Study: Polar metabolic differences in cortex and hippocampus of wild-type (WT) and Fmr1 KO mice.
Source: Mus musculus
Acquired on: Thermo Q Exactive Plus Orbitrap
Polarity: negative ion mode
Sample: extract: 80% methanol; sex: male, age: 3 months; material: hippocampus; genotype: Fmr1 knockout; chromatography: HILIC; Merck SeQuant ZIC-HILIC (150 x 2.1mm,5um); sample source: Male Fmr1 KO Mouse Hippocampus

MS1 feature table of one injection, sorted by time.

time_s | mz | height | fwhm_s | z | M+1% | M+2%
844 | 131.035 | 1.6e5 | 9 | - | - | -
844 | 123.044 | 1.6e5 | 42 | - | - | -
844 | 92.024 | 1.3e5 | 10 | - | - | -
844 | 162.066 | 9.1e4 | 10 | - | - | -
844 | 202.073 | 7.3e4 | 23 | - | - | -
844 | 97.039 | 5.4e4 | 31 | - | - | -
844 | 184.062 | 4.7e4 | 23 | - | - | -
844 | 674.774 | 4.2e4 | 5 | - | - | -
844 | 166.061 | 4.0e4 | 16 | - | - | -
844 | 122.024 | 3.2e4 | 48 | - | - | -
845 | 112.936 | 3.0e5 | 20 | - | - | -
845 | 143.107 | 2.8e5 | 6 | - | - | -
845 | 578.233 | 4.1e4 | 4 | - | - | -
845 | 607.246 | 4.0e4 | 4 | - | - | -
845 | 674.998 | 4.0e4 | 4 | - | - | -
847 | 162.960 | 1.2e5 | 20 | - | - | -
847 | 607.046 | 4.2e4 | 7 | - | - | -
847 | 139.006 | 3.7e4 | 75 | - | - | -
847 | 210.931 | 3.6e4 | 110 | - | - | -
848 | 639.206 | 5.5e4 | 4 | - | - | -
848 | 674.607 | 4.0e4 | 4 | - | - | -
849 | 94.992 | 1.5e5 | 63 | - | - | -
854 | 210.078 | 3.8e4 | 18 | - | - | -
854 | 164.046 | 3.7e4 | 12 | - | - | -
854 | 193.072 | 3.5e4 | 7 | - | - | -
855 | 132.056 | 3.1e5 | 25 | - | - | -
855 | 83.024 | 3.0e5 | 13 | - | - | -
855 | 148.051 | 2.1e5 | 18 | - | - | -
855 | 91.029 | 2.0e5 | 25 | - | - | -
855 | 134.035 | 1.8e5 | 25 | - | - | -
855 | 136.051 | 1.7e5 | 23 | - | - | -
855 | 163.062 | 1.5e5 | 25 | - | - | -
855 | 175.062 | 1.1e5 | 23 | - | - | -
855 | 123.055 | 9.2e4 | 31 | - | - | -
855 | 107.024 | 9.1e4 | 13 | - | - | -
855 | 150.066 | 8.6e4 | 15 | - | - | -
855 | 95.024 | 8.3e4 | 45 | - | - | -
855 | 186.078 | 8.2e4 | 25 | - | - | -
855 | 110.035 | 7.8e4 | 25 | - | - | -
855 | 149.046 | 7.2e4 | 23 | - | - | -
